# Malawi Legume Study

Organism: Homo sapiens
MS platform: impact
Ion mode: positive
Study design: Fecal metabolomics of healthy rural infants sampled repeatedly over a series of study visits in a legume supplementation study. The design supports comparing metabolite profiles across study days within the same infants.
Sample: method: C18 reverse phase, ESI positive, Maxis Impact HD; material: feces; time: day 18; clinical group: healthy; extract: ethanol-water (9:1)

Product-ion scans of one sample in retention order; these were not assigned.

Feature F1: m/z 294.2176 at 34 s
86.0617 4
101.0577 5
110.1018 6
112.1107 12
119.0466 7
128.0641 5
129.1366 11
130.1364 5
146.1671 7
147.0435 45
147.1703 6
150.0603 4
161.0750 5
179.9041 4
195.1057 7
204.0988 9
205.1141 7
206.1144 7
220.1298 16
220.8870 5
221.1297 10
223.1449 6
237.1510 7
275.1733 11
277.1895 27
278.1892 6
292.2023 41
294.2148 100

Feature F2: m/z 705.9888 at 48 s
82.9447 7
203.0306 7
226.8186 7
239.0410 8
242.0374 9
294.9993 8
343.9888 9
365.1297 8
380.9102 6
390.8944 11
400.8701 8
472.9901 7
505.5253 6
519.9788 6
521.0060 6
527.9131 6
539.9985 6
540.8906 6
544.8906 6
549.3201 7
550.8892 8
618.7063 9
626.3340 6
634.3618 6
642.0419 9
644.0063 100
645.0333 12
705.9892 10

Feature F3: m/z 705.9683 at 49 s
82.9451 8
115.0365 7
194.9386 9
267.9140 7
332.8532 8
378.8123 7
383.1111 11
403.2014 7
452.8131 10
465.9497 7
498.4348 7
502.8098 8
506.8303 11
538.9683 8
571.9752 9
584.9403 8
601.9741 8
603.0076 7
607.1565 10
622.0309 13
643.8123 7
644.0113 100
644.9709 9
645.0120 10
652.9019 7
657.5755 7
658.1628 7
705.9673 10

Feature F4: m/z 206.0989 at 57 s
104.0469 4
115.0561 3
117.0539 2
117.0709 3
118.0595 5
130.0455 3
130.0642 6
132.0801 7
141.9990 3
143.0735 5
144.0778 12
146.0606 29
149.0168 3
159.0876 12
170.0596 4
188.0704 100
189.0837 6

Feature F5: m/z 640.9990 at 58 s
98.9943 34
273.9921 34
305.0054 32
309.0784 34
311.9444 25
333.9466 22
344.1028 29
361.0666 26
383.9730 32
399.0731 21
400.0632 30
431.0502 21
434.9327 32
437.1526 21
446.8184 24
468.5038 29
473.4670 28
504.9687 37
505.9846 39
516.0177 25
517.1829 25
518.9926 21
559.6069 29
571.8872 24
576.4102 22
602.0295 100
610.3009 23
640.9982 100

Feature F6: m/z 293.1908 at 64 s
85.0230 8
89.0560 6
107.0497 36
116.0000 4
119.0468 7
124.0434 6
130.1224 10
131.1208 5
145.9683 7
147.0445 35
147.1526 7
149.1530 8
167.0344 5
169.1330 5
197.1079 7
204.1037 8
206.1171 100
207.1242 12
209.0400 7
231.9112 6
239.0626 6
249.1593 7
273.9463 5
277.1698 5
278.1725 5

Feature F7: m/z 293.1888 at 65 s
97.0641 25
114.0912 21
119.0476 50
130.1252 21
139.0754 29
147.0448 100
147.1370 23
148.9773 25
149.0532 20
160.0459 26
165.0505 23
170.0143 20
178.1002 18
183.1017 27
197.1301 20
198.9973 18
204.1006 78
206.1158 99
207.1304 25
210.0505 42
223.0302 23
225.0322 21
228.9660 23
232.0558 42
243.0632 32
258.0989 24
265.0355 25
277.1961 27

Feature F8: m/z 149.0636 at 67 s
97.0049 50
105.0315 100
105.0488 54
128.0236 73
130.0783 44
132.0076 98
134.0374 44

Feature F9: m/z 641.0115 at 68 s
266.9186 27
302.0131 52
327.8925 27
330.9712 33
334.9830 33
356.9889 33
364.9949 42
381.8615 33
387.2686 30
391.9361 34
393.9859 28
408.8768 28
417.0787 39
426.0408 44
427.9914 34
450.2847 36
458.0630 36
510.9799 28
524.0850 30
529.8937 36
537.0270 72
548.6806 30
580.8090 36
586.3627 30
591.9211 30
602.0098 41
619.4034 66
622.0320 100

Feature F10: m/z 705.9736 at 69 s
86.9070 7
102.9676 10
125.0081 5
207.9522 6
218.9532 8
339.0742 8
391.9711 8
399.0452 8
418.9457 5
421.2321 5
425.8233 8
507.1556 8
532.9794 9
556.4577 6
558.0089 8
578.0153 7
579.9865 7
582.0092 12
583.0617 7
589.8962 6
622.0161 9
644.0101 100
644.7429 9
645.0084 21
646.8414 6
660.5150 8
685.9850 7
705.9832 16

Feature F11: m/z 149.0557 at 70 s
84.9602 4
88.0134 4
98.9992 4
99.0516 6
102.0522 4
105.0332 25
105.0697 7
122.0140 4
124.0080 4
138.0219 4
145.0062 3
149.0595 100

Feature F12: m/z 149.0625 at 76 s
77.0430 5
78.9937 4
105.0315 26
106.0378 5
115.9715 6
116.0040 5
121.0233 5
128.0183 5
130.0888 7
136.0125 5
139.0202 4
139.9774 5
145.0557 7
149.0601 100
